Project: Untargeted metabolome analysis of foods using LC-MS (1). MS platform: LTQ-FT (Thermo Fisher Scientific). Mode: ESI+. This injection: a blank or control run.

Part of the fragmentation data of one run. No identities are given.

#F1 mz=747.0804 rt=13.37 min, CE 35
m/z  Height
305.2988  231
653.9120  198
701.1233  576
702.1889  599
702.8040  197
720.7471  1000
729.9133  553

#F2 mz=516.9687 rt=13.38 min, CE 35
m/z  Height
303.8165  108
307.1954  1000
338.4924  154
499.3561  249

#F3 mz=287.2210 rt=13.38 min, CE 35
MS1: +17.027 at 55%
m/z  Height
106.9640  134
112.8397  69
122.9412  49
127.9939  35
131.0906  22
147.0443  22
162.8994  73
187.1517  133
199.1263  485
223.2272  125
225.0662  68
241.0215  143
243.1275  76
245.8552  223
246.7769  192
251.0013  32
254.9477  77
256.1659  25
259.2358  152
269.1274  1000
270.0223  90
271.0051  32

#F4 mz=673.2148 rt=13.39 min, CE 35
m/z  Height
561.7883  244
583.2973  123
612.7614  76
614.9891  139
642.7514  106
649.7894  506
652.9781  1000
654.8734  53
655.5534  184
660.7321  689

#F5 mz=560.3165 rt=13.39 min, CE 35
m/z  Height
387.2743  938
495.0974  171
514.4830  91
518.7554  627
526.8759  1000
542.4144  836

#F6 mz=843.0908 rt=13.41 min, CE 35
m/z  Height
376.0114  202
380.7638  163
396.1205  363
477.3677  281
805.0529  1000
823.2314  537

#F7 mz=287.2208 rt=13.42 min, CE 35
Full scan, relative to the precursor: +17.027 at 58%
m/z  Height
111.0548  77
149.0592  63
163.0001  88
165.1148  108
177.1864  182
189.1763  102
197.9694  59
199.1891  570
211.1364  111
212.0659  61
212.9825  65
214.9975  304
222.9160  402
226.0310  119
227.0904  140
241.1061  175
243.1344  132
246.1347  139
247.0359  126
258.8383  306
269.0352  1000
269.7901  299

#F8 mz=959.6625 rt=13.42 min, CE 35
m/z  Height
353.0837  153
646.3994  132
668.8614  192
695.5827  446
839.0189  422
914.3531  1000
915.3907  438

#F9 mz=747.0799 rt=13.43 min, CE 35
m/z  Height
594.7263  1000
687.8066  239
692.6968  592
701.8218  358
728.5709  336

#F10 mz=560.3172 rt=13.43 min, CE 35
m/z  Height
367.0157  868
383.1882  342
500.8037  342
538.2246  47
541.5474  1000
551.9959  84

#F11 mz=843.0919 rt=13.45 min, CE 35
m/z  Height
364.3499  872
453.0020  174
524.3139  1000
546.0217  508
550.8643  235
796.5791  395
804.2206  684
824.8514  347

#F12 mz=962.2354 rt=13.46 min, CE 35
m/z  Height
814.5688  1000
935.0499  745
943.3726  231

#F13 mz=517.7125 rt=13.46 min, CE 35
m/z  Height
239.0098  119
275.2831  507
294.0530  537
401.4078  702
427.7830  377
429.4180  378
465.7811  683
471.0605  1000
472.1042  251
476.1063  280
489.7209  415
499.3528  266
508.9132  334

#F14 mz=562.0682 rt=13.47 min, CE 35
m/z  Height
350.3479  281
367.1962  151
433.2689  171
438.8394  243
491.7589  128
516.0192  410
518.2683  295
521.3957  118
525.1807  116
531.5623  154
540.9977  302
543.6696  600
544.7758  75
546.9740  1000

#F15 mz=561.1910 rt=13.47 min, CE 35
m/z  Height
196.1030  69
334.9101  485
417.8002  390
458.2021  251
501.4600  149
515.2585  646
519.9196  429
525.0011  951
531.7125  538
535.4925  62
540.8320  1000
542.9547  418
552.1268  787

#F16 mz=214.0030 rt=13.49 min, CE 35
m/z  Height
172.8395  1000

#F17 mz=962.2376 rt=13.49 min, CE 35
m/z  Height
412.3295  198
459.3704  1000
536.0862  291
806.6127  906
917.1058  533

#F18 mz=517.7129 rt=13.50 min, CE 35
m/z  Height
263.2412  54
286.3118  136
291.7074  210
358.9716  179
427.2883  163
437.3696  1000
471.1493  383
473.9316  54
476.2636  686
482.4249  477
489.0505  87
496.7656  35
499.0115  224
500.8926  171
503.1535  110
504.0328  120
508.3591  383

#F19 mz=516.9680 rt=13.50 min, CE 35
m/z  Height
280.9402  420
351.2528  328
355.2669  186
358.0911  198
415.0553  387
433.2448  123
435.8970  265
451.9373  159
457.9050  676
470.9392  507
475.2705  251
488.0844  309
493.1953  93
495.9039  371
499.3653  745
507.3054  322
508.2829  1000

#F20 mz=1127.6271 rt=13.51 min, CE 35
m/z  Height
651.9969  1000

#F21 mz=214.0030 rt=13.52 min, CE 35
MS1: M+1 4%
m/z  Height
172.8516  1000

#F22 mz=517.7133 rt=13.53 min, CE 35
m/z  Height
377.3073  339
395.3119  663
453.4444  1000
455.6852  159
458.1225  219
459.4219  317
461.6620  682
469.8974  305
471.7108  397
476.7982  327
482.9577  480
496.0764  431

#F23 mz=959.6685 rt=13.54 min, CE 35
m/z  Height
612.6796  250
880.9252  434
909.2336  360
914.3305  104
935.9641  1000

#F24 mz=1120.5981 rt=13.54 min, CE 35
m/z  Height
363.9688  827
597.2354  83
890.4109  178
990.1436  867
1091.5945  1000

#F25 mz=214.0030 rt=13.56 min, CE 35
m/z  Height
172.9020  1000

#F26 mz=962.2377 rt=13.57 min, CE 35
m/z  Height
288.7430  995
791.2247  320
875.9528  285
915.9216  853
944.6333  1000

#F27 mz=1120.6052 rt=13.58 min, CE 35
m/z  Height
744.2397  514
756.2322  68
767.1198  51
778.2203  511
990.3005  1000
993.6333  502
1034.6414  210
1048.4280  403
1093.7056  868

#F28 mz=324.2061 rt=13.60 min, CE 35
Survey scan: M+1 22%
m/z  Height
212.0863  37
268.1238  1000
279.1365  20

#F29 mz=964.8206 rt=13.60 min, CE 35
m/z  Height
309.6648  1000

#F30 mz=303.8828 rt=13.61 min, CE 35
m/z  Height
219.0495  22
257.3091  29
262.9227  1000
280.8212  229
285.2612  35
292.2755  94
